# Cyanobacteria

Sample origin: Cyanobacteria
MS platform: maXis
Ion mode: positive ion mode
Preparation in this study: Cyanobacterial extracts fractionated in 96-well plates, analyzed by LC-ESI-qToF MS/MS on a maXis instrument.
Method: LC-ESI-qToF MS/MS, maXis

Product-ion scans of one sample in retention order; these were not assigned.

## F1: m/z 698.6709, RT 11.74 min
m=158.9650;h=19
m=226.9513;h=75
m=264.1705;h=6
m=284.9037;h=7
m=301.7153;h=6
m=362.9269;h=32
m=401.3288;h=6
m=415.1336;h=6
m=430.9136;h=100
m=465.2200;h=6
m=474.4203;h=10
m=498.9027;h=34
m=499.0034;h=7
m=566.8889;h=55
m=617.5394;h=8
m=634.8741;h=18
m=695.4963;h=9
m=695.5773;h=6
m=696.0132;h=10
m=696.5105;h=14
m=696.6148;h=18
m=696.9939;h=6

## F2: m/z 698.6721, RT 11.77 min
m=158.9627;h=10
m=226.9511;h=100
m=281.9290;h=10
m=362.9242;h=43
m=430.9110;h=83
m=431.9273;h=8
m=446.9024;h=7
m=460.3987;h=13
m=474.4047;h=10
m=498.9040;h=20
m=524.4772;h=8
m=566.8904;h=52
m=634.8818;h=29
m=654.2004;h=7
m=659.2740;h=7
m=692.8181;h=9
m=693.7590;h=10
m=695.5176;h=11
m=696.0139;h=14
m=696.4998;h=12
m=696.6234;h=15
m=697.0150;h=8

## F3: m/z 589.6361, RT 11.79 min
m=219.2031;h=32
m=261.1806;h=100
m=277.1821;h=43
m=279.1932;h=37
m=291.1973;h=38
m=292.2007;h=44
m=321.2056;h=31
m=347.2192;h=56
m=377.2537;h=31
m=404.9527;h=33
m=431.4300;h=33
m=434.2780;h=32
m=510.5731;h=33
m=525.2793;h=39
m=549.3807;h=42
m=555.8466;h=43
m=573.5724;h=34
m=586.5301;h=41
m=586.5782;h=40
m=587.4144;h=47
m=587.4695;h=45
m=587.5490;h=86

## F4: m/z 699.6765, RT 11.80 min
m=143.0442;h=8
m=226.9519;h=100
m=303.3699;h=8
m=310.8561;h=9
m=311.2948;h=10
m=319.2224;h=8
m=333.2483;h=9
m=362.9275;h=16
m=395.8711;h=8
m=430.9162;h=53
m=498.9055;h=26
m=499.9099;h=9
m=551.2822;h=8
m=566.8891;h=42
m=580.0907;h=8
m=617.5477;h=17
m=620.4838;h=8
m=630.5810;h=13
m=631.5906;h=8
m=632.3659;h=8
m=664.9273;h=8
m=697.5875;h=27

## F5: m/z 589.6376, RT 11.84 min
m=149.0580;h=66
m=149.9596;h=13
m=177.0866;h=20
m=261.1812;h=100
m=262.1848;h=40
m=279.1878;h=19
m=280.1967;h=15
m=288.1762;h=12
m=292.2008;h=38
m=293.2079;h=30
m=295.1877;h=19
m=321.1995;h=46
m=322.2059;h=25
m=324.1830;h=17
m=333.3156;h=13
m=431.3161;h=13
m=543.3939;h=13
m=557.4398;h=14
m=571.4700;h=36
m=586.3789;h=13
m=587.4498;h=16
m=587.5454;h=44

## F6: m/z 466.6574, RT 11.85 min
m=158.1206;h=49
m=226.9508;h=54
m=227.0930;h=50
m=228.9589;h=55
m=242.2880;h=61
m=243.2844;h=100
m=263.1323;h=55
m=265.9640;h=58
m=345.1669;h=49
m=347.1141;h=64
m=349.6841;h=54
m=361.9984;h=51
m=392.9488;h=46
m=427.2437;h=49
m=435.3545;h=51
m=443.3159;h=61
m=449.9809;h=51
m=461.3123;h=75
m=463.2802;h=49
m=463.7825;h=68
m=464.1843;h=49
m=464.5530;h=89

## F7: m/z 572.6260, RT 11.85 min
m=137.0581;h=68
m=158.9624;h=61
m=200.9963;h=70
m=226.9512;h=58
m=229.0763;h=69
m=232.1310;h=54
m=275.1740;h=51
m=301.0887;h=66
m=313.1777;h=59
m=324.3246;h=57
m=333.3664;h=57
m=347.2550;h=49
m=351.0286;h=49
m=372.1844;h=77
m=382.2044;h=58
m=408.1722;h=57
m=530.5166;h=54
m=535.3718;h=54
m=555.9516;h=66
m=570.3109;h=100
m=570.4560;h=53
m=570.5695;h=100

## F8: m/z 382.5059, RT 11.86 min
m=107.9684;h=100
m=158.1496;h=87
m=226.9561;h=82
m=227.9514;h=80
m=244.9912;h=75
m=245.0196;h=70
m=249.1539;h=75
m=282.3190;h=62
m=308.3303;h=66
m=310.2094;h=66
m=317.8996;h=70
m=319.0394;h=86
m=321.3002;h=70
m=326.3445;h=54

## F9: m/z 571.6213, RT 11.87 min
m=106.9494;h=56
m=166.0154;h=58
m=207.1671;h=63
m=226.9551;h=56
m=229.0863;h=56
m=265.9575;h=64
m=273.1803;h=56
m=293.0708;h=58
m=314.2701;h=53
m=338.2339;h=58
m=362.9264;h=59
m=435.3046;h=60
m=465.5013;h=53
m=522.5723;h=73
m=530.5215;h=100
m=531.5665;h=68
m=540.8504;h=68
m=552.4104;h=56
m=569.3091;h=100
m=569.3949;h=56
m=569.6329;h=64
m=570.0533;h=59

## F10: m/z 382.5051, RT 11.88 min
m=147.9973;h=72
m=158.1155;h=58
m=158.1518;h=93
m=219.0959;h=77
m=243.9459;h=67
m=252.2634;h=90
m=252.9496;h=62
m=257.8369;h=60
m=275.9563;h=72
m=297.3338;h=68
m=308.3582;h=75
m=315.0996;h=65
m=328.3214;h=68
m=363.3511;h=85
m=369.1581;h=100

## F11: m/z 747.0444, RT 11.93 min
m=167.0046;h=10
m=175.1551;h=10
m=226.9524;h=22
m=236.1505;h=10
m=270.2950;h=10
m=336.9302;h=9
m=420.3756;h=10
m=430.9212;h=11
m=467.3208;h=11
m=610.9985;h=10
m=659.4684;h=11
m=659.5560;h=38
m=660.5688;h=12
m=661.5276;h=23
m=662.5345;h=9
m=672.5790;h=21
m=673.5670;h=11
m=693.3359;h=14
m=709.3804;h=100
m=710.3836;h=23
m=711.3782;h=19
m=745.4116;h=15

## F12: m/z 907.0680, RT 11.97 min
m=134.9978;h=9
m=158.9648;h=13
m=226.9500;h=100
m=228.9575;h=12
m=292.9628;h=9
m=358.3066;h=9
m=430.9106;h=19
m=498.8988;h=33
m=517.1392;h=9
m=524.8325;h=9
m=566.8926;h=16
m=634.8677;h=12
m=666.8361;h=8
m=701.7794;h=8
m=702.8597;h=15
m=717.2284;h=8
m=770.8458;h=17
m=839.5000;h=9
m=840.6456;h=10
m=870.6066;h=8
m=903.5727;h=9
m=904.5810;h=11

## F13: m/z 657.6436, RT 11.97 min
m=151.1515;h=7
m=167.0636;h=8
m=193.1202;h=13
m=237.1073;h=8
m=261.1809;h=12
m=287.2086;h=7
m=288.0218;h=7
m=301.1741;h=14
m=347.2191;h=35
m=348.2188;h=10
m=352.9020;h=8
m=428.1704;h=7
m=460.4040;h=7
m=555.8502;h=7
m=558.4709;h=7
m=589.4807;h=100
m=590.4824;h=54
m=611.4644;h=27
m=611.5294;h=8
m=621.4048;h=7
m=654.3914;h=7
m=654.6907;h=8

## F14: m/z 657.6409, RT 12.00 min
m=158.9600;h=7
m=250.8813;h=8
m=252.8815;h=7
m=280.2036;h=7
m=294.0085;h=10
m=301.1730;h=10
m=320.0106;h=7
m=320.8726;h=8
m=347.2170;h=41
m=364.2357;h=14
m=420.8802;h=7
m=422.9029;h=7
m=432.3667;h=10
m=453.8727;h=7
m=524.8151;h=9
m=589.4783;h=100
m=590.2511;h=7
m=590.4810;h=24
m=591.4873;h=15
m=611.4556;h=7
m=654.7228;h=7
m=655.6047;h=10

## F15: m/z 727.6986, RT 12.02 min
m=226.9486;h=30
m=243.9428;h=17
m=284.9058;h=13
m=316.8823;h=16
m=347.2152;h=17
m=406.3612;h=14
m=430.9290;h=14
m=460.3897;h=12
m=474.4165;h=23
m=488.4409;h=12
m=516.5313;h=12
m=559.3911;h=12
m=589.4785;h=24
m=589.9920;h=13
m=590.4847;h=28
m=660.5853;h=18
m=685.4355;h=52
m=686.4370;h=20
m=690.7098;h=13
m=724.6429;h=67
m=725.0377;h=14
m=725.6490;h=100

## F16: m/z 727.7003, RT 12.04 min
m=158.9608;h=30
m=226.9521;h=22
m=243.9431;h=22
m=264.1212;h=16
m=268.9580;h=16
m=279.1969;h=16
m=336.9292;h=16
m=357.1430;h=18
m=447.3473;h=18
m=474.4103;h=32
m=589.4810;h=25
m=602.9184;h=17
m=659.4665;h=16
m=661.5119;h=22
m=684.3773;h=19
m=685.4362;h=86
m=686.4348;h=51
m=723.5920;h=24
m=724.5038;h=16
m=724.6449;h=89
m=725.6468;h=100
m=725.9978;h=19

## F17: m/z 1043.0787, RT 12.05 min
m=226.9501;h=100
m=294.9405;h=13
m=301.0373;h=8
m=311.2584;h=7
m=345.0194;h=7
m=357.1543;h=8
m=362.9247;h=37
m=363.9405;h=8
m=430.9123;h=20
m=432.3296;h=7
m=498.9033;h=11
m=499.9000;h=8
m=522.6017;h=8
m=619.4805;h=7
m=702.8556;h=21
m=741.8669;h=8
m=770.8439;h=15
m=771.8435;h=7
m=839.4902;h=19
m=906.5516;h=8
m=906.8233;h=18
m=941.3202;h=8

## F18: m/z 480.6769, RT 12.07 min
m=106.9495;h=63
m=206.8724;h=47
m=208.9467;h=42
m=226.2575;h=45
m=240.2681;h=43
m=254.2832;h=61
m=265.9642;h=43
m=294.9338;h=52
m=296.3365;h=49
m=312.9632;h=51
m=398.9633;h=51
m=420.8884;h=46
m=441.2968;h=70
m=441.3286;h=61
m=442.3002;h=100
m=464.5448;h=61
m=478.5307;h=99
m=478.7868;h=47

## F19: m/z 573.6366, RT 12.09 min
m=158.9626;h=72
m=215.0712;h=72
m=226.9488;h=82
m=227.9607;h=93
m=254.2016;h=61
m=310.3079;h=61
m=327.7885;h=66
m=343.2036;h=73
m=371.1705;h=63
m=379.9327;h=100
m=430.8995;h=63
m=439.1663;h=63
m=443.3794;h=61
m=465.3904;h=66
m=503.2914;h=66
m=507.1487;h=63
m=543.4966;h=72
m=569.6362;h=82
m=570.3314;h=63
m=570.5558;h=79
m=570.8478;h=67
m=571.4632;h=99

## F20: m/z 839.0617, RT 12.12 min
m=139.8300;h=6
m=158.9620;h=14
m=226.9505;h=100
m=327.1508;h=7
m=348.8512;h=8
m=362.9236;h=17
m=378.2703;h=6
m=388.8380;h=6
m=430.9124;h=34
m=431.9081;h=6
m=498.8974;h=14
m=507.1414;h=6
m=566.8870;h=37
m=585.4285;h=6
m=587.4672;h=9
m=624.8350;h=7
m=634.8727;h=11
m=699.4862;h=6
m=702.8671;h=27
m=733.5060;h=6
m=770.8405;h=8
m=835.4753;h=7

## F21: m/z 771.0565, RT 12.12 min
m=111.0423;h=9
m=158.9625;h=35
m=171.1200;h=10
m=194.1169;h=9
m=226.9503;h=100
m=362.9236;h=26
m=430.9109;h=49
m=437.1458;h=10
m=473.0703;h=9
m=498.9039;h=80
m=565.1425;h=10
m=566.8868;h=34
m=634.8765;h=20
m=687.5422;h=8
m=697.6088;h=9
m=702.8643;h=20
m=703.4521;h=13
m=704.4328;h=13
m=767.5178;h=18
m=768.5261;h=10
m=768.6235;h=9
m=769.5177;h=11

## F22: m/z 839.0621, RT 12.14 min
m=90.9789;h=9
m=158.9626;h=12
m=226.9504;h=100
m=227.9530;h=8
m=291.2028;h=14
m=294.9365;h=10
m=304.2354;h=8
m=360.9960;h=8
m=362.9278;h=44
m=430.9141;h=23
m=431.9136;h=7
m=498.8992;h=12
m=566.8863;h=41
m=583.2439;h=12
m=621.4973;h=8
m=634.8762;h=18
m=658.5671;h=8
m=701.9671;h=9
m=702.8651;h=30
m=703.8657;h=10
m=772.5023;h=13
m=818.7161;h=9

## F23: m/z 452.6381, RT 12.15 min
m=135.0044;h=65
m=228.2714;h=70
m=235.9879;h=61
m=256.2611;h=59
m=261.0196;h=58
m=275.1081;h=59
m=298.3091;h=100
m=340.3415;h=61
m=370.1261;h=58
m=371.1297;h=72
m=385.1353;h=66
m=385.1763;h=80
m=385.2603;h=63
m=386.2021;h=58
m=402.4402;h=72
m=413.2693;h=59
m=414.2730;h=56
m=437.4579;h=56
m=446.8506;h=77
m=449.4368;h=55
m=450.3864;h=61
m=451.0750;h=65

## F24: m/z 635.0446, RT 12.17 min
m=90.9753;h=7
m=158.9640;h=41
m=193.1235;h=7
m=226.9504;h=100
m=227.1357;h=7
m=294.9399;h=12
m=362.9268;h=34
m=363.9270;h=9
m=429.3485;h=7
m=430.9120;h=58
m=431.9135;h=7
m=497.2824;h=7
m=498.9063;h=19
m=539.5941;h=7
m=567.9429;h=7
m=592.5143;h=7
m=595.4994;h=9
m=598.4038;h=7
m=601.3863;h=10
m=631.5063;h=11
m=632.3473;h=7
m=633.4832;h=10

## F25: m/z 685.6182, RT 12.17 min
m=103.0395;h=15
m=115.0826;h=12
m=146.1155;h=14
m=185.1338;h=11
m=211.0924;h=12
m=226.9513;h=19
m=243.9497;h=13
m=256.9598;h=12
m=259.0852;h=11
m=296.9437;h=12
m=361.2616;h=12
m=376.2500;h=15
m=385.1675;h=11
m=389.0392;h=12
m=411.2422;h=15
m=585.4498;h=13
m=634.8687;h=12
m=650.4140;h=13
m=682.6383;h=100
m=683.4242;h=40
m=683.6354;h=97
m=683.7411;h=12

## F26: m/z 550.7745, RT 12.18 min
m=98.1072;h=53
m=109.0963;h=60
m=141.0896;h=56
m=207.1763;h=58
m=239.1965;h=100
m=243.9466;h=61
m=254.2812;h=60
m=257.2214;h=54
m=269.2947;h=54
m=270.3078;h=51
m=298.3527;h=94
m=299.3354;h=77
m=313.2737;h=52
m=329.2423;h=61
m=347.1781;h=58
m=430.9166;h=57
m=436.8225;h=51
m=481.2600;h=51
m=518.3704;h=56
m=533.5026;h=51
m=536.5758;h=73
m=547.4675;h=54

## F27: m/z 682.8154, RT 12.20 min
m=45.9122;h=28
m=144.1050;h=30
m=226.9491;h=100
m=243.9470;h=38
m=320.8702;h=28
m=352.3286;h=33
m=379.2632;h=30
m=379.9172;h=28
m=387.3032;h=36
m=415.3324;h=50
m=439.1998;h=28
m=460.3909;h=37
m=488.0766;h=27
m=495.2734;h=30
m=552.3428;h=31
m=569.4812;h=31
m=619.8094;h=33
m=637.3286;h=30
m=656.9214;h=26
m=669.9438;h=28
m=679.5623;h=30
m=679.6661;h=39

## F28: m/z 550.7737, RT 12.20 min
m=106.0751;h=57
m=112.0465;h=58
m=129.9866;h=67
m=137.0937;h=58
m=186.0856;h=57
m=207.1738;h=56
m=226.9512;h=100
m=254.7832;h=54
m=255.2980;h=68
m=296.3239;h=56
m=298.3484;h=90
m=302.2755;h=51
m=325.0933;h=63
m=363.2086;h=70
m=370.1199;h=56
m=371.1618;h=65
m=492.5529;h=51
m=514.4645;h=54
m=518.3395;h=56
m=545.4529;h=61
m=548.5429;h=75
m=548.8361;h=51

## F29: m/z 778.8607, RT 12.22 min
m=122.1025;h=11
m=136.1215;h=12
m=200.1349;h=12
m=226.9497;h=100
m=236.1462;h=19
m=249.1392;h=11
m=320.8629;h=11
m=362.9285;h=21
m=372.1628;h=12
m=377.2662;h=12
m=379.9182;h=11
m=439.1497;h=12
m=472.9104;h=14
m=500.3967;h=66
m=508.8530;h=18
m=514.4033;h=18
m=524.8237;h=12
m=540.7693;h=12
m=634.8879;h=17
m=701.4688;h=12
m=774.9304;h=16
m=775.6211;h=21

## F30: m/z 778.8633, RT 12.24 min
m=104.9692;h=28
m=158.9613;h=32
m=218.9141;h=26
m=226.9509;h=100
m=237.1577;h=24
m=362.9314;h=45
m=376.8912;h=27
m=430.9124;h=88
m=482.3848;h=41
m=492.2169;h=28
m=500.3917;h=41
m=501.4003;h=30
m=514.4048;h=73
m=523.6025;h=32
m=566.8946;h=36
m=575.1227;h=29
m=634.8756;h=32
m=698.9833;h=26
m=707.6424;h=26
m=711.0976;h=26
m=774.8723;h=30
m=775.6154;h=38

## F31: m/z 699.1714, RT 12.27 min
m=158.9623;h=19
m=166.8709;h=6
m=226.9510;h=100
m=227.0039;h=7
m=227.9565;h=10
m=294.9313;h=17
m=311.2909;h=14
m=362.9275;h=19
m=404.9121;h=5
m=430.9150;h=22
m=448.5192;h=6
m=460.3967;h=8
m=474.4174;h=8
m=498.9030;h=15
m=510.5679;h=6
m=515.4350;h=7
m=556.8643;h=6
m=566.8859;h=25
m=599.4952;h=6
m=617.5430;h=9
m=630.5692;h=6
m=634.8775;h=10

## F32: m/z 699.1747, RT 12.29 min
m=158.9624;h=18
m=226.9498;h=100
m=293.9985;h=10
m=294.9384;h=35
m=311.2903;h=19
m=358.2457;h=10
m=362.9258;h=33
m=426.4462;h=9
m=428.9769;h=12
m=430.9140;h=97
m=498.9032;h=31
m=566.8881;h=71
m=567.8994;h=10
m=617.5349;h=13
m=631.4681;h=9
m=634.8786;h=29
m=696.6086;h=12
m=696.6554;h=15
m=696.7409;h=11
m=697.5335;h=12
m=697.5855;h=17
m=697.6473;h=19

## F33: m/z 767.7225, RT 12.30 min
m=111.0437;h=16
m=139.9926;h=10
m=158.9635;h=36
m=226.9520;h=100
m=227.9560;h=13
m=294.9488;h=11
m=362.9251;h=29
m=430.9098;h=56
m=455.2220;h=9
m=498.9003;h=40
m=500.3927;h=14
m=563.0968;h=9
m=566.8868;h=35
m=588.7369;h=10
m=611.9268;h=11
m=633.3145;h=10
m=634.8721;h=27
m=702.8550;h=16
m=764.6278;h=18
m=764.6773;h=15
m=765.5056;h=12
m=765.6375;h=12

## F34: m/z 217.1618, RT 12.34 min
m=141.8941;h=95
m=178.9435;h=100
m=215.0921;h=81
m=215.1244;h=81

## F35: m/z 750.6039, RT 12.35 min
m=226.9499;h=26
m=362.9265;h=11
m=430.9037;h=10
m=466.5366;h=10
m=467.5425;h=8
m=494.5688;h=8
m=659.5616;h=12
m=660.5554;h=13
m=685.4315;h=11
m=686.4308;h=12
m=693.3509;h=11
m=709.3784;h=100
m=710.3840;h=42
m=711.3815;h=51
m=712.3754;h=29
m=713.4661;h=8
m=746.6254;h=20
m=746.8397;h=17
m=747.6351;h=23
m=747.8506;h=24
m=748.6345;h=17
m=748.8367;h=15

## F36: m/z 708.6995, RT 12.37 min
m=226.9481;h=9
m=363.1681;h=7
m=383.1291;h=8
m=430.9119;h=9
m=439.2029;h=23
m=440.2131;h=14
m=443.2368;h=8
m=460.3945;h=9
m=474.4164;h=15
m=495.2644;h=100
m=496.2668;h=31
m=497.2661;h=8
m=551.3265;h=68
m=552.3326;h=25
m=553.3236;h=9
m=607.3856;h=19
m=663.4575;h=51
m=664.4562;h=35
m=665.4626;h=12
m=704.6208;h=8
m=705.4807;h=7
m=705.6269;h=17

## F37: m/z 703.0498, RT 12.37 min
m=158.9634;h=56
m=226.9498;h=98
m=235.1393;h=9
m=294.9429;h=15
m=362.9258;h=43
m=430.9136;h=100
m=431.9112;h=26
m=432.9148;h=9
m=439.1942;h=15
m=495.2624;h=28
m=498.8983;h=18
m=551.3252;h=11
m=566.8899;h=20
m=607.3925;h=9
m=617.5444;h=36
m=630.5779;h=20
m=632.5789;h=11
m=634.8760;h=9
m=663.4602;h=12
m=699.9841;h=11
m=701.4091;h=18
m=701.5356;h=11

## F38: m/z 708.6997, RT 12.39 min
m=226.9472;h=8
m=309.2819;h=4
m=363.1781;h=6
m=383.1409;h=3
m=439.2027;h=30
m=440.2025;h=10
m=460.3977;h=4
m=474.4167;h=11
m=495.2650;h=100
m=496.2679;h=37
m=497.2710;h=7
m=551.3265;h=54
m=552.3297;h=24
m=553.3338;h=5
m=607.3893;h=18
m=608.3914;h=9
m=609.3937;h=3
m=663.4523;h=85
m=664.4570;h=36
m=665.4558;h=8
m=705.6286;h=4
m=707.1395;h=3

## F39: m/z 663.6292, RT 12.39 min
m=158.9624;h=18
m=184.8900;h=17
m=226.9513;h=28
m=247.2453;h=13
m=251.0534;h=15
m=252.8836;h=16
m=311.2937;h=13
m=362.9274;h=22
m=383.1369;h=44
m=439.2035;h=85
m=440.2026;h=34
m=488.3390;h=14
m=495.2002;h=13
m=495.2608;h=100
m=496.2717;h=42
m=498.2867;h=15
m=551.3330;h=17
m=607.3901;h=80
m=608.3950;h=24
m=615.4414;h=13
m=660.5898;h=16
m=661.4476;h=29

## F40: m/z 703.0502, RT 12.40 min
m=158.9634;h=20
m=226.9491;h=100
m=294.9366;h=15
m=362.9233;h=29
m=363.9348;h=9
m=371.1748;h=10
m=430.9119;h=87
m=431.9146;h=18
m=439.1989;h=12
m=495.2635;h=35
m=498.8992;h=28
m=551.3275;h=17
m=566.8928;h=23
m=607.3818;h=10
m=617.5439;h=24
m=619.5386;h=8
m=634.8746;h=13
m=663.4504;h=30
m=686.4421;h=7
m=692.7151;h=8
m=699.4786;h=7
m=701.4158;h=60

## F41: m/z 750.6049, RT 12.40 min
m=144.1042;h=4
m=226.9497;h=10
m=430.9294;h=4
m=447.9074;h=4
m=514.4061;h=4
m=521.2231;h=4
m=566.8710;h=4
m=663.4473;h=5
m=672.6180;h=4
m=685.4359;h=100
m=686.4373;h=37
m=687.4357;h=9
m=693.3506;h=8
m=694.3503;h=4
m=695.3494;h=5
m=709.3771;h=84
m=710.3792;h=64
m=711.3770;h=47
m=712.3843;h=20
m=713.3809;h=6
m=747.8462;h=12
m=748.8521;h=5

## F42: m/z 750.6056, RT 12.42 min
m=226.9500;h=3
m=252.8808;h=3
m=294.9413;h=3
m=446.8937;h=3
m=447.1545;h=3
m=523.2150;h=3
m=661.5395;h=4
m=685.4332;h=75
m=685.5638;h=3
m=686.4370;h=25
m=687.4424;h=7
m=693.3546;h=6
m=694.3544;h=3
m=696.3524;h=3
m=709.3811;h=100
m=710.3835;h=34
m=711.3783;h=41
m=712.3803;h=27
m=713.3865;h=7
m=747.6367;h=3
m=747.8476;h=5
m=748.6398;h=5

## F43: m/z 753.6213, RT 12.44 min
m=226.9502;h=7
m=475.3874;h=3
m=655.3140;h=4
m=685.4333;h=85
m=685.5391;h=4
m=686.4375;h=23
m=687.4391;h=12
m=688.4507;h=4
m=693.3516;h=5
m=694.3487;h=5
m=695.3437;h=6
m=696.3530;h=4
m=709.3797;h=100
m=710.3806;h=56
m=711.3776;h=69
m=711.5031;h=3
m=712.3813;h=32
m=713.3865;h=13
m=714.3879;h=4
m=750.4047;h=5
m=751.4821;h=3
m=753.6285;h=3

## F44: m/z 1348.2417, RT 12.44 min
m=226.9467;h=6
m=227.9517;h=2
m=430.9138;h=3
m=448.9017;h=3
m=566.8977;h=3
m=685.3611;h=3
m=685.4342;h=100
m=685.5800;h=2
m=685.6506;h=2
m=686.3148;h=2
m=686.4380;h=64
m=687.4379;h=23
m=688.4442;h=3
m=692.8535;h=2
m=703.3729;h=2
m=805.8386;h=2
m=986.7306;h=2
m=997.2902;h=2
m=1017.3182;h=4
m=1053.1903;h=2
m=1110.7772;h=3
m=1300.1990;h=3

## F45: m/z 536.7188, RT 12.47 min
m=143.1414;h=34
m=226.9569;h=68
m=242.2497;h=36
m=270.3111;h=33
m=284.2954;h=100
m=285.2968;h=40
m=302.8635;h=38
m=318.7953;h=35
m=318.8770;h=39
m=336.8423;h=36
m=368.3798;h=34
m=371.1691;h=30
m=401.8627;h=39
m=401.9465;h=39
m=470.9449;h=45
m=475.4853;h=32
m=492.5453;h=33
m=495.5332;h=37
m=507.8377;h=54
m=534.3467;h=47
m=534.4210;h=36
m=534.5580;h=39

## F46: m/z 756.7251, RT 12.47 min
m=93.8694;h=4
m=158.9629;h=4
m=226.9488;h=5
m=227.2827;h=5
m=362.9243;h=5
m=387.2087;h=6
m=418.0125;h=4
m=685.4360;h=100
m=686.4371;h=42
m=687.4427;h=28
m=710.3973;h=4
m=711.3809;h=28
m=712.3833;h=64
m=713.3787;h=27
m=714.3861;h=12
m=715.3882;h=6
m=752.6436;h=6
m=753.4212;h=22
m=753.6450;h=9
m=754.4280;h=23
m=754.6152;h=7
m=754.6600;h=5

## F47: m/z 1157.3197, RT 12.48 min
m=157.0994;h=5
m=226.9509;h=36
m=294.9380;h=8
m=314.2112;h=4
m=362.9286;h=14
m=366.2291;h=4
m=410.8511;h=4
m=425.1332;h=5
m=430.9142;h=4
m=432.9265;h=5
m=490.8669;h=5
m=494.5658;h=100
m=495.5692;h=50
m=495.8712;h=5
m=496.5671;h=8
m=698.5887;h=5
m=770.8531;h=5
m=801.2939;h=5
m=840.4437;h=5
m=907.4345;h=6
m=990.2902;h=7
m=1016.6758;h=4

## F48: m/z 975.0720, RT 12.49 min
m=218.9172;h=9
m=226.9509;h=100
m=243.9438;h=9
m=294.9347;h=17
m=310.1355;h=11
m=311.2558;h=10
m=314.2221;h=10
m=315.0967;h=10
m=315.1987;h=8
m=362.9253;h=63
m=363.9274;h=12
m=430.9157;h=36
m=454.3958;h=8
m=515.8870;h=9
m=566.8831;h=12
m=702.8575;h=31
m=704.8699;h=10
m=770.8489;h=23
m=771.8510;h=9
m=838.8345;h=14
m=840.8367;h=12
m=906.8258;h=12

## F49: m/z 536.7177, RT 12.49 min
m=158.9881;h=40
m=226.9504;h=30
m=263.1269;h=29
m=265.2776;h=29
m=281.2880;h=30
m=282.0561;h=42
m=284.2956;h=57
m=285.2967;h=100
m=294.3303;h=37
m=354.3694;h=28
m=362.9279;h=36
m=381.7898;h=30
m=401.9548;h=29
m=451.7868;h=33
m=467.2650;h=39
m=470.9884;h=31
m=471.8006;h=32
m=492.5439;h=61
m=494.5287;h=29
m=529.0944;h=33
m=534.5599;h=32
m=534.8400;h=42

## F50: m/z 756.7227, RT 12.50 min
m=193.1458;h=3
m=226.9539;h=13
m=406.9487;h=3
m=431.9297;h=4
m=488.3930;h=3
m=534.5732;h=4
m=624.8685;h=4
m=663.4384;h=4
m=673.9460;h=4
m=685.4349;h=24
m=686.4388;h=15
m=687.4448;h=7
m=692.8246;h=3
m=693.1987;h=3
m=711.3810;h=49
m=712.3826;h=100
m=713.3850;h=35
m=714.3857;h=8
m=752.6401;h=10
m=753.4131;h=14
m=753.6426;h=10
m=754.4158;h=14

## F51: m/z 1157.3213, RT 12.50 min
m=158.9628;h=10
m=200.9567;h=8
m=226.9508;h=30
m=292.9630;h=7
m=301.2143;h=7
m=328.1136;h=7
m=362.9228;h=15
m=430.9121;h=13
m=488.8944;h=8
m=494.5648;h=100
m=495.5669;h=39
m=496.5666;h=26
m=498.9106;h=16
m=499.9083;h=7
m=566.8811;h=7
m=634.9797;h=7
m=645.5525;h=7
m=686.8745;h=7
m=742.5358;h=7
m=867.7857;h=8
m=1110.7833;h=7
m=1155.7800;h=9

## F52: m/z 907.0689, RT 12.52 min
m=159.0058;h=26
m=201.0051;h=8
m=218.9780;h=7
m=227.0103;h=100
m=245.2096;h=8
m=249.2131;h=12
m=283.3425;h=7
m=363.0213;h=24
m=425.2500;h=6
m=431.0300;h=28
m=432.0397;h=13
m=433.9735;h=7
m=439.9803;h=6
m=499.0271;h=11
m=500.0203;h=7
m=557.4155;h=7
m=567.0385;h=12
m=635.0452;h=32
m=636.0582;h=11
m=703.0466;h=25
m=771.0562;h=33
m=839.0506;h=9

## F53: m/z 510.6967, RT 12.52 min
m=170.1416;h=8
m=188.9006;h=6
m=189.1276;h=7
m=227.0100;h=7
m=242.9888;h=9
m=283.1845;h=6
m=307.9938;h=6
m=381.9063;h=7
m=439.2710;h=7
m=443.2798;h=6
m=453.8924;h=7
m=464.5490;h=7
m=492.6779;h=8
m=493.6913;h=14
m=495.8152;h=7
m=507.4331;h=12
m=507.5329;h=9
m=507.9380;h=11
m=508.4605;h=6
m=508.6853;h=39
m=508.7166;h=100
m=510.6967;h=97
